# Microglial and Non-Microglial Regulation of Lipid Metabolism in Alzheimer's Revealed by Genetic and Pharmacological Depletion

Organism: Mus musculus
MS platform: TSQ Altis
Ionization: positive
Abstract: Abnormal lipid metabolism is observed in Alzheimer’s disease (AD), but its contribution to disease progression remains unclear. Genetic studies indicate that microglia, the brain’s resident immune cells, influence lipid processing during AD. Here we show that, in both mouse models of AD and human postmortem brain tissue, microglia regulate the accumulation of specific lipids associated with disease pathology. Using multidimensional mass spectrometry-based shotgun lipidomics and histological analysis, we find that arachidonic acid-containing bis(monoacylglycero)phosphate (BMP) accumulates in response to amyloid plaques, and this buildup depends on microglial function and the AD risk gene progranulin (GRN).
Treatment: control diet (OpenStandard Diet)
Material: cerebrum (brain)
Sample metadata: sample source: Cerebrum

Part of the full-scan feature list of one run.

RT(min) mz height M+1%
0.32 531.9 1.2e4 -
0.32 418.4 1.1e4 -
0.32 589.2 1.0e4 -
0.32 524.3 9.9e3 -
0.32 354.2 9.2e3 -
0.32 536.2 8.9e3 -
0.32 451.0 8.5e3 -
0.32 419.0 8.4e3 -
0.32 525.0 8.1e3 -
0.32 502.4 7.8e3 -
0.32 454.3 7.6e3 -
0.32 390.0 6.7e3 -
0.32 498.1 4.5e3 -
0.32 469.7 4.2e3 -
0.33 413.3 2.6e4 -
0.33 375.2 1.8e4 35
0.33 387.3 1.6e4 -
0.33 590.4 1.3e4 -
0.33 340.1 1.3e4 -
0.33 507.3 1.2e4 43
0.33 554.3 1.2e4 -
0.33 559.1 1.1e4 -
0.33 591.5 1.1e4 -
0.33 598.8 1.1e4 -
0.33 587.3 1.1e4 -
0.33 526.0 1.0e4 -
0.33 506.3 9.2e3 -
0.33 439.4 8.1e3 -
0.33 562.6 7.3e3 -
0.33 489.4 6.7e3 -
0.33 462.3 5.7e3 -
0.33 567.7 5.2e3 -
0.35 157.0 1.2e5 -
0.35 158.0 1.2e5 -
0.35 263.1 1.1e5 17
0.35 191.0 7.2e4 -
0.35 331.1 5.5e4 -
0.35 155.0 3.2e4 -
0.35 257.1 3.0e4 -
0.35 179.0 2.6e4 -
